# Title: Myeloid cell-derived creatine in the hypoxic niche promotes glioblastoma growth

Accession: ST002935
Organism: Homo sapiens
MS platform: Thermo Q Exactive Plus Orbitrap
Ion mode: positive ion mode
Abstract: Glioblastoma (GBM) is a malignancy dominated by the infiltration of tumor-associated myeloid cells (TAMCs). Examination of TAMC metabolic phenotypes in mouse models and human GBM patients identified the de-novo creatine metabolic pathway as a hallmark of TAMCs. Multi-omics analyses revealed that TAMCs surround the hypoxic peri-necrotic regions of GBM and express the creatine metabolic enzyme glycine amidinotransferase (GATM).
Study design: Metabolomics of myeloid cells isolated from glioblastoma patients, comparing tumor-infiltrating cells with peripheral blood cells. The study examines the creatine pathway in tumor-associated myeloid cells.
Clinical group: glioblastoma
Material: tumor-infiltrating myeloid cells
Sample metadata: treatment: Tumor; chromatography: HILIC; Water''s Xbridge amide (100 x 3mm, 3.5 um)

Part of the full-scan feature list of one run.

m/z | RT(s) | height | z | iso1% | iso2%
144.0477 | 58 | 1.6e4 | - | - | -
73.0840 | 58 | 1.4e4 | - | - | -
75.0997 | 58 | 1.3e4 | - | - | -
125.1073 | 60 | 2.5e4 | - | - | -
188.8254 | 60 | 2.5e4 | - | - | -
179.0637 | 60 | 2.0e4 | - | - | -
186.1124 | 60 | 1.7e4 | - | - | -
232.9137 | 60 | 1.5e4 | - | - | -
117.0658 | 64 | 5.3e4 | - | - | -
81.0421 | 64 | 5.3e4 | - | - | -
134.1060 | 64 | 1.9e4 | - | - | -
197.1284 | 64 | 1.3e4 | - | - | -
74.0600 | 66 | 2.7e5 | - | - | -
84.0573 | 66 | 1.3e5 | - | - | -
98.0600 | 66 | 1.8e4 | - | - | -
244.1906 | 66 | 1.8e4 | - | - | -
207.0283 | 66 | 1.4e4 | - | - | -
339.0174 | 66 | 1.0e4 | - | - | -
83.0581 | 68 | 1.2e5 | - | - | -
83.0690 | 68 | 2.5e4 | - | - | -
124.0756 | 68 | 2.3e4 | - | - | -
155.0814 | 68 | 2.2e4 | - | - | -
434.3120 | 68 | 1.4e4 | - | - | -
108.0681 | 70 | 4.2e5 | - | - | -
112.8957 | 70 | 3.1e5 | - | - | -
228.2321 | 70 | 2.7e4 | - | - | -
61.0286 | 70 | 2.6e4 | - | - | -
181.0970 | 70 | 2.0e4 | - | - | -
87.0552 | 70 | 1.5e4 | - | - | -
229.1409 | 70 | 1.4e4 | - | - | -
115.0946 | 70 | 1.3e4 | - | - | -
106.0525 | 72 | 3.5e4 | - | - | -
172.1331 | 72 | 2.6e4 | - | - | -
200.0076 | 72 | 2.3e4 | - | - | -
83.0871 | 72 | 2.2e4 | - | - | -
194.1287 | 72 | 2.0e4 | - | - | -
215.1576 | 72 | 1.9e4 | - | - | -
208.1624 | 72 | 1.8e4 | - | - | -
167.0894 | 72 | 1.6e4 | - | - | -
170.0811 | 72 | 1.4e4 | - | - | -
